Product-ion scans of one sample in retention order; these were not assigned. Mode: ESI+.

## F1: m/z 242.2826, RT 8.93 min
BEGIN PEAKS
    242.2807:999
    200.1465:135
    169.0815:60
END PEAKS

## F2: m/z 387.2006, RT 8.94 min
BEGIN PEAKS
    387.1948:999
    176.9975:282
    385.2939:250
    155.0767:230
    93.0313:211
    123.0886:160
    299.0597:144
    301.1793:135
    328.1585:131
    339.3334:128
    385.1809:128
    297.0753:125
    385.2526:125
    304.3042:118
    152.0809:102
    352.2119:45
    293.1753:38
END PEAKS

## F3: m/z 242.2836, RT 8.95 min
BEGIN PEAKS
    242.2864:999
    226.1466:316
    164.1036:264
    163.1124:257
    185.1127:202
END PEAKS

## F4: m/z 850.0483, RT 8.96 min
BEGIN PEAKS
    808.0003:999
    675.9819:168
    808.9813:127
    249.9145:101
    563.9746:100
    117.0894:90
    309.2140:88
    543.9556:88
    635.9684:80
    328.9597:73
    439.9994:68
    118.0987:66
    441.9985:64
    552.9995:63
    384.9643:62
    521.3702:61
    469.9561:60
    287.9988:58
    433.9693:58
    233.9592:56
    239.1595:55
    359.9315:55
    323.3068:53
    319.9335:52
    406.2037:52
    238.9766:51
    350.2025:49
    263.1824:46
    500.9761:45
    679.4485:45
    265.1010:44
    431.9407:44
    541.2593:44
    245.9332:43
    411.2492:43
    543.9928:43
END PEAKS

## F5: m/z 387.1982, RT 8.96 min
BEGIN PEAKS
    387.2017:999
    385.1874:206
    385.2977:134
    304.9773:111
    284.1573:109
    137.0862:99
    385.3780:90
    199.0879:82
    252.9955:82
    329.1765:74
    385.2570:62
    141.0873:58
    299.0584:37
END PEAKS

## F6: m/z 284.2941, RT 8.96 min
BEGIN PEAKS
    284.2915:999
    153.1307:258
    204.1768:240
    225.1901:205
    270.9625:201
    225.1035:184
    282.2758:184
    242.2761:176
    189.1318:173
    268.1925:159
    244.1412:155
    219.1331:127
    227.1919:102
    213.1182:88
    266.2472:81
    133.0800:78
    149.1268:46
    241.2217:42
END PEAKS

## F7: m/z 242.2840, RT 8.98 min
BEGIN PEAKS
    242.2815:999
    99.0397:84
    179.1413:83
    156.0529:81
END PEAKS

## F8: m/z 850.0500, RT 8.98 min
BEGIN PEAKS
    808.0099:999
    850.0521:680
    675.9744:162
    355.0724:97
    87.0454:95
    216.8970:95
    117.0884:93
    319.9309:90
    175.9798:89
    543.9658:87
    809.0383:85
    839.5333:82
    299.1848:81
    350.2652:81
    195.1716:79
    279.9082:69
    478.2845:68
    234.1729:67
    264.2672:67
    173.1552:64
    267.9381:64
    351.1767:61
    451.9495:61
    233.1727:60
    235.9791:58
    319.2258:58
    808.5886:58
    385.1840:56
    128.0716:54
    337.9401:54
    321.2240:53
    482.0281:53
    846.6104:53
    349.2513:52
    635.9702:52
    320.9239:51
END PEAKS

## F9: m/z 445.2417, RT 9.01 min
BEGIN PEAKS
    445.2412:999
    443.3352:373
    165.1599:182
    187.0249:151
    149.0209:132
    399.2506:130
    99.1189:124
    101.0669:122
    295.1460:119
    383.2312:106
    443.2208:106
    333.0897:100
    368.2849:95
    409.2360:92
    443.2516:90
    443.2886:77
END PEAKS

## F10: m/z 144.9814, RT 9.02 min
BEGIN PEAKS
    144.9837:999
    121.9610:546
    123.9671:95
END PEAKS

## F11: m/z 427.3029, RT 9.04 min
BEGIN PEAKS
    425.2141:999
    213.1120:890
    165.0908:643
    369.1190:524
    233.9036:504
    277.1375:504
    237.0613:494
    287.1641:485
    425.2910:326
    327.0768:297
    149.1352:237
    255.8296:198
    122.0107:119
    223.1281:109
END PEAKS

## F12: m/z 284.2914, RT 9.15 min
BEGIN PEAKS
    88.0780:999
    171.1394:950
    123.0822:765
    158.1286:691
    162.0882:691
    237.1903:654
    247.2279:617
    282.2574:580
    282.2880:580
    219.2028:457
    241.8784:136
END PEAKS

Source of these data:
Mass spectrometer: maXis
Study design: Skin swabs from the faces of 6 volunteers were profiled by MS/MS before and during daily use of a facial cleanser. Samples came from several face locations at a washout baseline and at several times after first use and after 2 weeks of use. The design tests how the cleanser changes the skin chemistry over time.
Run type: blank
Data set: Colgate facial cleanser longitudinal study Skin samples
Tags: Facial cleanser, skin, temporal
